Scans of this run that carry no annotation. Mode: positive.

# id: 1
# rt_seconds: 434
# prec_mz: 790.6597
* (788.0982,15)
* (605.5496,5)
* (526.3766,3)
* (525.3758,3)
* (186.0772,30)
* (185.0756,56)
* (184.0727,100)
* (124.9999,7)
* (86.0978,2)

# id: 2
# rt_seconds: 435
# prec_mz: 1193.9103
* (1175.8656,10)
* (815.6325,23)
* (814.6308,59)
* (811.5999,61)
* (810.5980,100)
* (789.6458,13)
* (789.6218,22)
* (789.5901,11)
* (788.6147,94)
* (184.0740,12)

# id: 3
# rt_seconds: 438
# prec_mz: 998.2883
* (998.2874,100)
* (963.2516,11)
* (519.1382,2)
* (503.1080,6)
* (445.1207,11)
* (429.0892,13)
* (371.1009,17)
* (355.0699,16)
* (341.0198,5)
* (281.0512,5)

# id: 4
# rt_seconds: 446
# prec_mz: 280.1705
* (206.0892,17)
* (205.0862,6)
* (150.0271,96)
* (149.0238,100)
* (122.0323,4)
* (121.0296,5)
* (93.0350,1)

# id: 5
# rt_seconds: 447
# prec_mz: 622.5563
* (605.5121,26)
* (587.5015,100)
* (363.2876,3)
* (351.2881,22)
* (339.2874,26)
* (337.2738,24)
* (325.2711,39)
* (323.2564,13)
* (311.2577,28)
* (299.2586,4)

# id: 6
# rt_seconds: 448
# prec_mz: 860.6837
* (843.6420,1)
* (802.6278,100)
* (801.5632,3)
* (801.5271,2)
* (773.6207,2)
* (773.5646,1)
* (719.5917,4)
* (677.5502,2)
* (632.5633,3)
* (184.0730,10)

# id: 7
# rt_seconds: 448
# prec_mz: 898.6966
* (840.6429,100)
* (813.6259,1)
* (757.6246,2)
* (757.6013,4)
* (184.0732,11)

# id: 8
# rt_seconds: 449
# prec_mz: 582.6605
* (547.4728,58)
* (339.2907,13)
* (313.2737,100)
* (311.2571,28)
* (309.2452,19)
* (285.2427,6)
* (283.2280,10)
* (270.2394,5)
* (254.2831,5)
* (59.0630,7)

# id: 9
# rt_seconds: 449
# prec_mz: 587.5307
* (587.5297,66)
* (570.5057,8)
* (552.4969,100)
* (550.4917,7)
* (341.2971,8)
* (316.2824,12)
* (315.2793,26)
* (314.2740,30)
* (313.2646,26)
* (312.2613,14)

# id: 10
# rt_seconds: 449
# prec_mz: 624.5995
* (607.5235,34)
* (589.5078,100)
* (353.2751,12)
* (340.2926,17)
* (339.2907,20)
* (338.2785,11)
* (337.2701,9)
* (327.2810,17)
* (326.2748,20)
* (325.2698,17)

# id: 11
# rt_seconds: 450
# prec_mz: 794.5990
* (794.5925,100)
* (751.5271,3)
* (735.5328,13)
* (653.5402,11)
* (631.5673,1)
* (614.5925,1)
* (611.5308,1)
* (164.0078,1)
* (146.9811,1)

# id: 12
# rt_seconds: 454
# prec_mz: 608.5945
* (591.4974,12)
* (573.4860,54)
* (552.3299,35)
* (496.2709,36)
* (495.2625,8)
* (440.2072,13)
* (341.3048,10)
* (339.2888,100)
* (313.2757,8)
* (309.2411,16)

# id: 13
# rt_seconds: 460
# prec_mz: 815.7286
* (813.0827,8)
* (797.6802,14)
* (186.0781,19)
* (185.0766,47)
* (184.0735,100)
* (125.0005,4)
* (86.0969,2)

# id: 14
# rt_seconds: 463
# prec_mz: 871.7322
* (871.7232,31)
* (813.6808,100)
* (811.6599,1)
* (686.6149,2)
* (184.0722,14)

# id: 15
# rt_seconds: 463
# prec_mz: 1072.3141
* (1072.3040,100)
* (1037.2660,10)
* (519.1383,2)
* (503.1046,5)
* (445.1183,10)
* (429.0872,10)
* (371.1000,15)
* (355.0695,15)
* (341.0167,4)
* (281.0483,4)

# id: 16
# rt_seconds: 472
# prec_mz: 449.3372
* (449.3311,100)
* (428.8328,1)
* (419.3271,6)
* (59.0629,55)

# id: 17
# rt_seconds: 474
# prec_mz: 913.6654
* (913.6613,100)
* (854.5313,4)
* (853.5311,5)
* (853.5187,3)
* (830.6567,6)
* (826.6039,5)
* (810.6695,9)
* (793.6555,9)
* (792.6938,5)
* (604.5292,3)

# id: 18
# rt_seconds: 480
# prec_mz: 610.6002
* (610.6036,18)
* (593.5087,5)
* (592.5986,5)
* (577.5175,7)
* (575.4998,100)
* (355.0704,7)
* (341.3055,12)
* (339.2889,69)
* (313.2747,21)
* (311.2578,48)

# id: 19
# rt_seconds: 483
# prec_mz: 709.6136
* (709.6176,100)
* (643.5460,2)
* (603.5359,2)
* (423.3878,3)
* (369.1620,2)
* (339.2917,2)
* (89.1160,2)
* (89.0729,4)
* (88.1135,15)
* (88.0788,2)

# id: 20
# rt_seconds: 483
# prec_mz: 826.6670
* (826.6614,100)
* (808.6899,7)
* (767.6069,3)
* (685.6095,33)
* (684.6023,1)
* (683.6014,1)
* (646.6403,2)
* (643.6133,1)
* (278.2864,1)
* (184.0737,11)

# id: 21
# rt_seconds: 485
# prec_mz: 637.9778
* (621.5439,12)
* (603.5328,100)
* (601.6095,1)
* (367.3225,1)
* (365.3051,3)
* (339.2891,81)
* (313.2739,4)
* (265.2527,3)
* (247.2418,1)

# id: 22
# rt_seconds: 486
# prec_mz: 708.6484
* (708.6404,100)
* (663.4606,12)
* (660.5093,4)
* (648.5079,3)
* (648.4969,4)
* (607.3843,5)
* (495.2697,5)
* (321.2083,3)
* (88.1127,39)
* (88.0781,3)

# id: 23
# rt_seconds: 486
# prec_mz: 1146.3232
* (1146.3229,100)
* (1111.2958,6)
* (1111.2604,4)
* (503.1049,3)
* (445.1213,7)
* (429.0882,9)
* (371.1000,10)
* (355.0728,12)
* (341.0211,4)
* (281.0509,3)

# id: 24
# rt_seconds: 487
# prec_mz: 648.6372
* (630.6076,100)
* (630.5501,3)
* (629.5994,2)
* (628.5878,2)
* (612.5966,9)
* (600.5999,3)
* (281.2666,2)
* (264.2588,8)
* (263.2565,18)
* (262.2521,14)

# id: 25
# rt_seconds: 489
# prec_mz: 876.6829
* (876.6784,100)
* (818.7217,3)
* (818.6680,13)
* (817.6039,2)
* (735.6346,8)
* (691.6432,1)
* (605.5584,1)
* (603.5376,3)
* (577.5142,7)
* (184.0727,8)

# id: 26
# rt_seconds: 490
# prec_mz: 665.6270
* (648.5638,31)
* (630.5521,100)
* (629.5464,3)
* (368.3231,2)
* (366.3090,42)
* (365.3054,35)
* (340.2935,48)
* (339.2897,47)
* (292.2722,2)
* (291.2678,3)

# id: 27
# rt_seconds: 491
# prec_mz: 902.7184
* (885.7690,2)
* (849.7080,1)
* (844.6774,100)
* (843.6008,1)
* (815.7009,9)
* (761.6574,1)
* (604.5444,2)
* (603.5334,47)
* (184.0735,9)

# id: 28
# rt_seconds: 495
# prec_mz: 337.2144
* (337.2108,68)
* (295.1754,3)
* (279.1026,2)
* (279.0924,6)
* (277.1589,2)
* (254.1595,7)
* (250.2348,3)
* (194.0914,3)
* (67.0551,2)
* (59.0636,100)

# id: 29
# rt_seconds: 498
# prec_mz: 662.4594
* (645.5420,60)
* (644.6245,11)
* (627.5346,36)
* (363.2916,11)
* (361.2736,20)
* (341.3046,100)
* (339.2885,60)
* (289.2523,8)
* (287.2390,18)
* (269.2254,9)

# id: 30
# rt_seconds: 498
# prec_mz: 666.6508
* (649.5668,44)
* (631.5553,100)
* (365.2965,16)
* (364.2920,18)
* (363.2878,8)
* (343.3110,17)
* (342.3080,27)
* (341.3001,22)
* (340.2929,10)
* (314.2766,8)

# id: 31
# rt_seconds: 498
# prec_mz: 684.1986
* (684.2034,100)
* (489.0599,2)
* (429.0854,26)
* (400.9863,2)
* (355.0693,10)
* (341.0169,14)
* (281.0491,3)
* (266.9999,1)
* (221.0838,4)
* (207.0321,2)

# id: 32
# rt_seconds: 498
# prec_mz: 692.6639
* (675.5824,98)
* (657.5710,100)
* (393.3261,34)
* (392.3235,42)
* (391.3199,20)
* (341.2957,32)
* (340.2923,58)
* (339.2889,36)
* (318.2867,10)
* (317.2838,6)

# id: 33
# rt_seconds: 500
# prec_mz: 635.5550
* (617.6039,100)
* (617.5365,3)
* (599.5988,8)
* (353.3016,2)
* (339.2899,2)
* (280.2615,3)
* (263.2575,10)
* (262.2522,14)
* (251.2555,5)
* (250.2531,6)

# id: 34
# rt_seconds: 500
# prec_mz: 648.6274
* (648.6232,100)
* (630.6185,85)
* (612.6099,5)
* (364.2935,5)
* (342.3089,21)
* (341.3054,20)
* (290.2548,9)
* (289.2515,10)
* (282.2794,8)
* (264.2683,4)

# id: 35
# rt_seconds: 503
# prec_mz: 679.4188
* (662.5793,29)
* (644.5676,100)
* (511.2472,9)
* (392.3242,8)
* (380.3238,24)
* (379.3197,17)
* (340.2899,20)
* (339.2899,23)
* (328.2926,8)
* (327.2880,9)

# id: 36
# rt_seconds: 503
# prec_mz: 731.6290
* (731.6205,100)
* (695.5478,2)
* (671.5491,3)
* (630.6362,3)
* (630.6121,5)
* (612.6069,3)
* (590.5248,6)
* (404.2992,2)
* (184.0735,11)
* (59.0631,9)

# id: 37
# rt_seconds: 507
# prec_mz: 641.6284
* (624.5635,12)
* (606.5515,100)
* (605.5496,4)
* (368.3243,5)
* (342.3085,43)
* (341.3050,39)
* (340.2930,42)
* (339.2892,39)
* (314.2776,4)
* (313.2737,5)

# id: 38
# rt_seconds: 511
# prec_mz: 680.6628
* (663.5829,23)
* (663.4534,100)
* (645.5745,42)
* (607.3892,36)
* (575.5014,18)
* (551.3274,23)
* (495.2640,21)
* (409.3324,24)
* (381.2990,21)
* (342.3094,21)

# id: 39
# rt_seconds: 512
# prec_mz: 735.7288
* (735.7281,100)
* (700.6083,2)
* (648.6384,5)
* (648.6140,2)
* (631.5626,2)
* (630.6127,13)
* (612.6130,2)
* (264.2675,2)
* (184.0720,10)
* (88.1130,17)

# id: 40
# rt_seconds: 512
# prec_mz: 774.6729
* (774.6669,100)
* (772.1669,1)
* (714.4880,1)
* (673.5720,1)
* (673.5436,1)
* (633.5746,1)
* (184.0734,21)
* (125.0016,1)

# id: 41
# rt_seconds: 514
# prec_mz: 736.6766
* (719.7309,15)
* (701.5745,76)
* (676.5408,17)
* (649.6446,22)
* (631.6414,19)
* (631.6168,41)
* (630.6196,35)
* (431.2832,29)
* (184.0708,21)
* (88.1132,100)

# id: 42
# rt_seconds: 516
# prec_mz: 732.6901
* (732.6905,100)
* (715.6168,6)
* (697.6031,3)
* (697.5749,3)
* (672.6240,4)
* (631.6180,3)
* (591.6107,4)
* (591.5337,4)
* (184.0739,25)
* (59.0629,5)

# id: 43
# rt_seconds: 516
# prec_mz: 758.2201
* (758.2213,100)
* (503.1046,12)
* (429.0887,9)
* (415.0360,4)
* (355.0703,4)
* (341.0163,8)
* (281.0505,16)
* (221.0831,3)
* (184.0738,2)
* (147.0653,2)

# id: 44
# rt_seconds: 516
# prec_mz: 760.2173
* (760.2181,100)
* (505.1060,6)
* (431.0880,5)
* (429.0866,2)
* (357.0694,2)
* (341.0161,3)
* (283.0469,4)
* (282.0498,3)
* (281.0504,6)
* (184.0728,14)

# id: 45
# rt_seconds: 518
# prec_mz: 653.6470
* (653.6508,100)
* (635.6417,56)
* (634.6532,2)
* (634.6339,2)
* (633.6497,2)
* (618.5500,4)
* (617.6331,4)
* (286.3028,2)
* (285.2962,2)
* (267.2825,1)

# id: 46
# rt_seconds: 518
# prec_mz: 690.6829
* (673.5770,100)
* (655.5655,100)
* (391.3256,29)
* (389.3001,26)
* (369.3310,18)
* (367.3195,46)
* (363.2860,12)
* (341.3040,78)
* (339.2891,33)
* (59.0625,11)

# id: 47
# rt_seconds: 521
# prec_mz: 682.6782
* (682.6771,100)
* (665.6067,7)
* (665.4598,59)
* (647.5854,55)
* (609.3917,15)
* (553.3300,7)
* (383.3390,10)
* (382.3377,8)
* (341.2978,7)
* (59.0635,8)

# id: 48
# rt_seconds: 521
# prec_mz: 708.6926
* (708.6940,100)
* (691.4944,5)
* (663.4531,12)
* (650.6487,3)
* (645.6136,3)
* (627.6371,3)
* (607.3970,6)
* (551.3236,3)
* (495.2641,4)
* (59.0630,9)

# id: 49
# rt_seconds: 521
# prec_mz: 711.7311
* (711.7272,100)
* (694.5776,2)
* (693.5458,4)
* (651.5596,4)
* (624.6266,16)
* (601.5225,4)
* (383.3535,3)
* (383.3244,14)
* (88.1133,41)
* (59.0625,14)

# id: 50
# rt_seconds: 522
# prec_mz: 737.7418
* (737.7524,100)
* (720.5059,5)
* (702.5865,6)
* (650.6606,5)
* (650.6380,9)
* (636.6306,9)
* (632.6256,8)
* (618.6198,7)
* (102.1290,15)
* (88.1130,14)

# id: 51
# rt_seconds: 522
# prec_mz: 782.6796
* (782.6800,92)
* (765.6342,14)
* (723.4894,32)
* (700.5781,15)
* (697.5709,100)
* (641.6233,18)
* (599.4975,27)
* (577.5193,51)
* (549.4839,50)
* (537.4518,20)

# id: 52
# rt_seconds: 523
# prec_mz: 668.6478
* (668.6431,100)
* (650.6400,17)
* (633.5723,53)
* (369.3373,11)
* (367.3163,5)
* (343.3091,4)
* (342.3081,5)
* (341.3030,8)
* (340.2920,5)
* (339.2881,7)

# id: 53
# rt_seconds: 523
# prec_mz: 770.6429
* (770.6448,100)
* (753.6152,15)
* (711.4603,8)
* (708.5712,8)
* (705.4772,6)
* (629.5479,97)
* (627.5287,5)
* (509.4550,6)
* (423.3644,12)
* (341.3020,13)

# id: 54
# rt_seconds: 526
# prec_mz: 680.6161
* (680.6127,55)
* (663.4535,100)
* (645.5803,77)
* (607.3903,26)
* (551.3237,18)
* (495.2650,15)
* (381.3370,6)
* (379.3206,9)
* (355.3216,5)
* (341.3053,9)

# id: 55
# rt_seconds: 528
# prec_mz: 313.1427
* (257.2448,8)
* (255.1741,5)
* (226.1641,5)
* (205.0873,15)
* (149.0233,100)
* (121.0273,9)
* (95.0814,4)
* (91.0556,58)
* (83.0868,6)
* (57.0752,4)

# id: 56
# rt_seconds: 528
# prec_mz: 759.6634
* (674.5789,53)
* (505.1181,30)
* (503.1013,30)
* (430.0871,26)
* (429.0900,30)
* (342.0083,26)
* (341.0128,35)
* (281.0470,59)
* (185.0753,29)
* (184.0719,100)

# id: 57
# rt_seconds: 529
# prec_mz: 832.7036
* (832.6985,100)
* (815.6902,4)
* (797.6635,11)
* (750.6011,6)
* (691.6461,10)
* (577.5191,4)
* (575.4991,10)
* (563.4644,4)
* (533.4201,4)
* (184.0734,6)

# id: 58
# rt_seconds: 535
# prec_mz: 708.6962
* (691.5886,4)
* (650.6440,1)
* (632.6334,5)
* (603.5344,59)
* (575.5032,2)
* (437.3638,2)
* (409.3311,100)
* (265.2542,3)
* (59.0632,12)

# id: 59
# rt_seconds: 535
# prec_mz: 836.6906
* (819.7068,20)
* (801.6908,98)
* (575.4982,38)
* (573.4860,18)
* (565.4816,18)
* (549.4858,100)
* (547.4718,69)
* (545.4524,16)
* (537.4475,23)
* (519.4356,28)

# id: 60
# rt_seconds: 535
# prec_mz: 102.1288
* (102.1285,100)
* (84.0817,2)
* (74.0999,4)
* (72.0836,2)
* (60.0841,27)
* (60.0475,64)
* (59.9049,1)
* (58.0687,6)
* (57.0735,2)
* (53.0058,1)

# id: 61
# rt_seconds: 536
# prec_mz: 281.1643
* (281.1641,32)
* (207.0926,19)
* (206.0898,9)
* (205.0868,5)
* (151.0284,100)
* (150.0268,87)
* (149.0228,65)
* (123.0336,3)
* (122.0285,2)
* (121.0281,4)

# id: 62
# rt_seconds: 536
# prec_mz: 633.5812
* (615.6249,48)
* (603.6248,11)
* (369.3914,3)
* (368.3917,3)
* (283.2810,13)
* (282.2788,16)
* (265.2719,80)
* (264.2686,100)
* (253.2731,6)
* (252.2698,9)

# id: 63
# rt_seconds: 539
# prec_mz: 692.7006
* (692.6940,100)
* (675.5862,10)
* (657.5839,22)
* (577.5197,10)
* (414.2685,51)
* (413.2630,27)
* (391.3194,11)
* (369.3356,14)
* (341.3038,14)
* (301.1408,15)

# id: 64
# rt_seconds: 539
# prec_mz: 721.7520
* (704.6255,17)
* (686.6148,100)
* (450.4037,5)
* (449.3950,3)
* (422.3704,28)
* (421.3656,20)
* (397.2734,3)
* (340.2930,21)
* (339.2884,24)
* (311.2578,3)

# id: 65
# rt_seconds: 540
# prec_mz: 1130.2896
* (1130.2897,100)
* (519.1402,2)
* (445.1208,10)
* (429.0924,5)
* (415.0363,1)
* (371.0999,12)
* (355.0683,10)
* (341.0180,3)
* (281.0483,3)
* (266.9949,1)

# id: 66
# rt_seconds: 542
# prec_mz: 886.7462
* (886.7376,100)
* (851.7060,64)
* (603.5322,34)
* (601.5151,4)
* (589.4837,2)
* (587.4656,4)
* (575.5002,3)
* (573.4859,3)
* (569.4496,4)
* (231.1735,5)

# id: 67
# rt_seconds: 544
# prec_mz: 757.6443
* (757.6432,100)
* (699.5897,2)
* (675.6441,10)
* (672.6274,1)
* (503.1099,1)
* (355.0724,1)
* (281.0509,1)
* (184.0735,1)
* (59.0631,3)

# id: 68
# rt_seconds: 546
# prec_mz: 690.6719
* (673.5856,3)
* (672.6605,100)
* (655.5623,5)
* (654.6543,10)
* (549.4781,5)
* (413.2653,5)
* (369.3561,6)
* (306.3135,5)
* (292.3004,8)
* (278.2831,12)

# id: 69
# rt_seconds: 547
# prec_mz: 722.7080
* (722.7048,100)
* (705.6152,6)
* (704.6820,4)
* (687.6173,14)
* (617.5508,3)
* (603.5314,30)
* (540.5378,5)
* (522.5188,13)
* (423.3470,57)
* (59.0628,4)

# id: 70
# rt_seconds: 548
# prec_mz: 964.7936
* (964.7842,100)
* (946.8186,2)
* (929.7582,34)
* (686.6401,25)
* (686.4357,8)
* (685.4373,4)
* (649.5183,2)
* (647.5056,4)
* (601.5193,10)
* (573.4820,2)

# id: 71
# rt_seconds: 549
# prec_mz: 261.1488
* (226.1368,6)
* (201.0560,16)
* (160.0342,33)
* (159.9985,19)
* (158.9990,38)
* (141.0012,9)
* (139.9941,9)
* (99.9833,23)
* (99.9765,4)
* (98.9748,100)

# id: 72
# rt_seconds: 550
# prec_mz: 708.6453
* (708.6395,100)
* (691.6214,6)
* (673.6113,73)
* (437.3958,11)
* (426.3842,11)
* (425.3792,6)
* (423.3798,7)
* (409.3646,9)
* (339.2886,7)
* (311.2579,5)

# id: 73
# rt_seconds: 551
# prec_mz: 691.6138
* (673.6642,3)
* (413.2658,100)
* (409.3757,2)
* (301.1393,33)

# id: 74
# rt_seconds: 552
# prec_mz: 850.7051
* (815.7061,78)
* (605.5126,19)
* (603.5317,43)
* (589.5174,23)
* (579.4916,24)
* (577.5142,100)
* (575.5020,45)
* (563.4981,23)
* (551.4622,41)
* (549.4852,40)

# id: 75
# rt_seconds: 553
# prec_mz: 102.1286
* (102.1289,100)
* (84.0834,1)
* (74.0998,4)
* (72.0842,2)
* (61.0680,1)
* (60.0839,30)
* (60.0475,45)
* (58.0675,7)
* (57.0728,1)
* (53.0073,1)

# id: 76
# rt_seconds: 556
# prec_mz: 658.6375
* (658.6464,13)
* (640.6272,100)
* (360.3504,15)

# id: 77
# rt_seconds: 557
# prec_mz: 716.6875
* (716.6815,100)
* (714.3372,1)
* (699.6024,10)
* (699.5781,6)
* (609.2492,2)
* (601.5258,2)
* (575.5366,3)
* (575.4981,11)
* (370.3492,4)
* (59.0632,10)

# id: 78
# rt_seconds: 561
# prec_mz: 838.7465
* (838.7430,100)
* (821.7126,10)
* (605.5442,12)
* (593.5091,9)
* (577.5173,74)
* (565.4775,29)
* (551.5003,21)
* (549.4832,20)
* (523.4672,9)
* (521.4525,7)

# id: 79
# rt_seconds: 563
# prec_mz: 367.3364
* (367.3350,37)
* (322.3093,5)
* (280.0981,3)
* (259.2418,2)
* (241.1979,1)
* (159.1189,3)
* (147.1191,2)
* (145.1013,2)
* (89.1166,38)
* (88.1133,100)

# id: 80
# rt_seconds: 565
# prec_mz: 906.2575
* (906.2559,100)
* (897.7570,2)
* (871.7720,3)
* (603.5330,4)
* (589.5148,6)
* (429.0872,18)
* (355.0685,11)
* (341.0169,5)
* (281.0504,3)
* (221.0841,3)

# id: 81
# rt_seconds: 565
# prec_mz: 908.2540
* (908.2567,100)
* (577.5160,2)
* (431.0856,6)
* (430.0874,3)
* (429.0885,7)
* (357.0650,3)
* (356.0736,3)
* (355.0717,6)
* (341.0180,2)
* (221.0854,2)

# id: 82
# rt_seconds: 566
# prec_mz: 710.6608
* (710.6561,60)
* (693.6389,6)
* (675.6225,100)
* (451.4203,8)
* (437.3965,16)
* (411.3834,16)
* (339.2917,13)
* (327.2909,3)
* (313.2752,12)
* (299.2564,6)

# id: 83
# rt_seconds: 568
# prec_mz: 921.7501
* (921.7599,100)
* (904.7875,2)
* (886.7786,24)
* (868.7699,2)
* (606.5468,2)
* (605.5383,3)
* (604.5302,12)
* (603.5246,9)
* (602.5170,3)
* (601.5114,1)

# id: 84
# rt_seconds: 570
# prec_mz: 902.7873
* (902.7882,100)
* (885.7614,17)
* (867.7432,5)
* (603.5231,41)
* (602.5195,4)
* (601.5153,4)
* (589.5131,4)
* (579.4968,4)
* (577.4921,4)
* (575.5013,3)

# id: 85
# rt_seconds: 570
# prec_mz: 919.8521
* (902.7810,5)
* (884.7736,100)
* (866.7632,10)
* (630.5509,4)
* (620.5306,4)
* (604.5353,27)
* (603.5320,14)
* (602.5202,45)
* (601.5162,24)
* (576.5034,4)

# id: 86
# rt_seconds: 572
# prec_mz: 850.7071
* (833.7261,22)
* (832.7365,24)
* (815.6603,58)
* (578.5291,17)
* (577.5173,100)
* (577.4749,18)
* (563.5006,29)
* (551.5060,23)
* (551.4603,27)
* (549.4886,39)

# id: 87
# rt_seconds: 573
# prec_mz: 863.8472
* (863.8385,100)
* (846.7204,7)
* (604.5337,24)
* (603.5316,11)
* (591.5168,9)
* (578.5186,8)
* (577.5123,11)
* (564.4736,15)
* (563.4912,12)
* (88.1137,9)

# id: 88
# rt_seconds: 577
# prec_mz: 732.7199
* (732.7189,33)
* (714.7065,100)
* (696.7043,11)
* (684.7000,4)
* (369.3456,12)
* (366.3677,5)
* (348.3599,27)
* (346.3528,5)
* (336.3551,3)
* (184.0727,38)

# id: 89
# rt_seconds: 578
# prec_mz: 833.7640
* (816.7403,91)
* (579.5322,3)
* (577.5096,4)
* (562.5178,6)
* (550.4892,4)
* (549.4827,4)
* (534.4846,100)
* (355.0673,4)
* (309.2805,5)
* (281.0511,3)

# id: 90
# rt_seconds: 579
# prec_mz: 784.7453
* (784.7516,100)
* (530.5344,1)
* (502.4940,17)
* (439.4080,1)
* (280.2639,1)
* (264.2672,17)
* (262.2490,1)
* (184.0730,4)

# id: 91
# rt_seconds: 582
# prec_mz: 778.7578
* (575.4996,30)
* (561.4857,32)
* (547.4699,28)
* (535.4694,43)
* (533.4523,27)
* (522.5222,41)
* (521.4532,30)
* (507.4389,100)
* (493.4232,38)
* (479.4078,81)

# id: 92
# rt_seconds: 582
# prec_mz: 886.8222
* (869.7186,32)
* (851.7062,10)
* (604.5316,16)
* (603.5317,100)
* (602.5227,9)
* (601.5132,29)
* (587.4655,13)
* (575.4999,61)
* (573.4871,6)
* (339.2879,16)

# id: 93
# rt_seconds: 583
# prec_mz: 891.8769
* (874.7391,58)
* (622.4882,48)
* (604.5336,99)
* (603.5302,46)
* (592.4991,100)
* (591.4935,58)
* (578.5198,28)
* (577.5112,21)
* (546.4565,68)
* (545.4534,42)

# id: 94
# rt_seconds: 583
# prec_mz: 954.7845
* (954.7963,100)
* (937.7916,5)
* (937.7418,2)
* (919.7519,14)
* (655.4979,25)
* (637.4921,6)
* (627.4794,2)
* (603.5328,10)
* (601.5196,3)
* (339.2855,2)

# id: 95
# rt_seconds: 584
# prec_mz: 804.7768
* (804.7673,100)
* (786.7664,26)
* (561.4857,10)
* (547.4703,8)
* (540.5339,24)
* (533.4549,17)
* (522.5225,55)
* (519.4402,8)
* (505.4241,9)
* (504.5124,6)

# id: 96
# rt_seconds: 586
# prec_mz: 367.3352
* (367.3362,45)
* (322.3112,3)
* (280.0971,2)
* (247.2402,1)
* (159.1122,2)
* (147.1157,1)
* (145.1014,2)
* (133.1010,1)
* (89.1161,32)
* (88.1135,100)

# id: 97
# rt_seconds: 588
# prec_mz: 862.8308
* (862.8195,100)
* (845.7530,2)
* (603.5298,12)
* (591.4890,2)
* (577.5173,5)
* (575.5010,22)
* (563.4695,2)
* (549.4848,3)
* (88.1137,7)
* (59.0631,2)

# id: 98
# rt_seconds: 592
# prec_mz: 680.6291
* (680.6310,30)
* (663.4534,100)
* (607.3871,29)
* (551.3231,19)
* (495.2661,16)
* (439.2084,3)
* (409.3811,11)
* (327.3059,3)
* (259.2392,2)
* (217.1940,2)

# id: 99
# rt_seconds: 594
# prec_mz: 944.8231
* (944.8162,100)
* (927.7962,15)
* (909.7855,7)
* (645.5427,21)
* (631.5616,7)
* (629.5477,11)
* (619.5264,18)
* (617.5126,9)
* (603.5330,58)
* (339.2883,5)

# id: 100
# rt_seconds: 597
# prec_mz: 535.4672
* (535.4732,100)
* (517.3630,12)
* (503.3557,8)
* (285.2539,6)
* (237.1100,10)
* (215.1788,6)
* (197.0809,84)
* (181.0873,5)
* (175.1482,5)
* (161.1304,5)

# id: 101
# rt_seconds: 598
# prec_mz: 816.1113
* (573.4993,6)
* (549.4847,24)
* (547.4734,100)
* (545.4694,7)
* (545.4435,6)
* (543.4407,16)
* (517.4266,10)
* (516.5175,42)
* (250.2509,9)
* (184.0697,11)

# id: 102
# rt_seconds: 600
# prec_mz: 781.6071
* (781.6052,74)
* (538.4901,70)
* (536.4767,96)
* (524.4732,47)
* (522.4597,82)
* (510.4619,89)
* (509.4530,55)
* (508.4429,100)
* (507.4432,54)
* (197.0806,69)

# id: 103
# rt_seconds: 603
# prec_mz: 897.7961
* (880.7385,100)
* (626.5175,45)
* (625.5088,29)
* (604.5330,31)
* (600.5033,29)
* (598.4854,44)
* (597.4777,30)
* (552.4938,52)
* (551.4916,87)
* (550.4888,59)

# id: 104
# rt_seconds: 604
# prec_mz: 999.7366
* (999.7424,100)
* (982.8499,16)
* (964.8346,29)
* (700.5920,8)
* (683.5881,3)
* (682.5820,10)
* (656.5688,3)
* (653.5355,4)
* (604.5364,31)
* (603.5319,20)

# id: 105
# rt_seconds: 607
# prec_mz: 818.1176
* (577.5308,7)
* (575.4958,24)
* (573.4883,15)
* (551.5054,14)
* (549.4824,100)
* (547.4758,43)
* (545.4565,14)
* (519.4390,23)
* (495.4389,6)
* (313.2666,6)

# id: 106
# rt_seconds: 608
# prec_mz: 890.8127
* (890.8057,100)
* (887.9401,1)
* (873.7514,5)
* (617.5030,1)
* (605.5469,6)
* (603.5304,7)
* (591.5470,1)
* (591.4924,2)
* (577.5178,44)
* (88.1138,33)

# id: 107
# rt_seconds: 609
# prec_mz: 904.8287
* (904.8227,100)
* (631.5230,1)
* (617.5433,1)
* (605.5415,2)
* (604.5348,2)
* (603.5317,7)
* (575.5074,1)
* (102.1288,34)
* (88.1137,4)
* (74.0982,1)

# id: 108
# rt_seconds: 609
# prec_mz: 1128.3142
* (1128.3143,100)
* (1111.2849,2)
* (503.1071,4)
* (429.0875,10)
* (415.0370,1)
* (355.0696,10)
* (341.0205,2)
* (295.1050,1)
* (281.0522,4)
* (221.0862,3)

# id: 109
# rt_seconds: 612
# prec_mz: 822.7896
* (579.5254,80)
* (578.5219,61)
* (577.5124,66)
* (576.5057,33)
* (551.4949,100)
* (550.4908,82)
* (549.4817,93)
* (548.4753,55)
* (523.4645,87)
* (522.4592,68)

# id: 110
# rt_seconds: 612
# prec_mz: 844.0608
* (603.5212,12)
* (601.5096,10)
* (577.5080,23)
* (575.5005,100)
* (573.5011,10)
* (573.4739,20)
* (571.4814,10)
* (545.4520,25)
* (521.4655,14)
* (339.2903,11)

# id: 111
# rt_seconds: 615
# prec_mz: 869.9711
* (853.7197,13)
* (839.7246,31)
* (603.5405,29)
* (603.5255,44)
* (601.5204,85)
* (597.4822,20)
* (571.4672,26)
* (547.4728,100)
* (545.4482,14)
* (233.1883,23)

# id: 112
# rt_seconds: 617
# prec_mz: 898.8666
* (881.7565,60)
* (863.7475,16)
* (627.5318,56)
* (603.5313,56)
* (601.5154,52)
* (599.5002,75)
* (575.5002,100)
* (339.2885,21)
* (311.2578,13)
* (289.2523,17)

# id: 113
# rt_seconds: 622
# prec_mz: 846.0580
* (603.5323,19)
* (577.5152,100)
* (576.5057,14)
* (575.5300,13)
* (575.4938,42)
* (573.4963,12)
* (563.4979,31)
* (549.4946,14)
* (547.4805,30)
* (547.4621,27)

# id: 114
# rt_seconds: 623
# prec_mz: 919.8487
* (919.8452,100)
* (615.8907,12)
* (614.8934,34)
* (613.8882,16)
* (612.8846,1)
* (606.5569,2)
* (603.5275,1)
* (575.4960,1)
* (89.1165,2)
* (88.1133,21)

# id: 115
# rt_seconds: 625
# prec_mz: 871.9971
* (853.7547,9)
* (784.6010,12)
* (603.5295,100)
* (601.5114,16)
* (589.5223,18)
* (575.5029,14)
* (573.4852,54)
* (572.5587,11)
* (549.4883,32)
* (339.2863,9)

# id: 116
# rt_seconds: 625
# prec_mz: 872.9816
* (855.7452,8)
* (603.5327,100)
* (601.5162,11)
* (599.5015,6)
* (577.5173,6)
* (575.5029,11)
* (573.4851,59)
* (551.5013,2)
* (549.4853,34)
* (339.2888,4)

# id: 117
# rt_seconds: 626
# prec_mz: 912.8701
* (895.7737,40)
* (894.8613,10)
* (641.5480,10)
* (627.5336,25)
* (615.5318,9)
* (613.5178,75)
* (603.5330,100)
* (591.5314,12)
* (589.5172,90)
* (339.2899,19)

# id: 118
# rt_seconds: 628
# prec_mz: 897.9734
* (881.7653,20)
* (880.7646,17)
* (629.5452,19)
* (627.5298,32)
* (603.5320,29)
* (601.5311,15)
* (599.5076,31)
* (577.5137,35)
* (575.4985,100)
* (551.4952,30)

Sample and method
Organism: Homo sapiens
Study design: Huh-7 (HuH-7 Lok) hepatoma cells with stable overexpression or shRNA knockdown of NAFLD-associated genes (GCKR, PPP1R3B, TM6SF2) were lipid-starved and loaded with oleic acid. Untargeted lipidomics compares each modified line with its vector or non-targeting control.
Time: 24 h
Material: cultured hepatoma cells
Method: positive mode QTOF lipidomics
Medium: delipidated serum DMEM
Treatment: oleic acid 200 uM
Genotype: PPP1R3B knockdown (shRNA 2640)
Strain: HuH-7 Lok
Title: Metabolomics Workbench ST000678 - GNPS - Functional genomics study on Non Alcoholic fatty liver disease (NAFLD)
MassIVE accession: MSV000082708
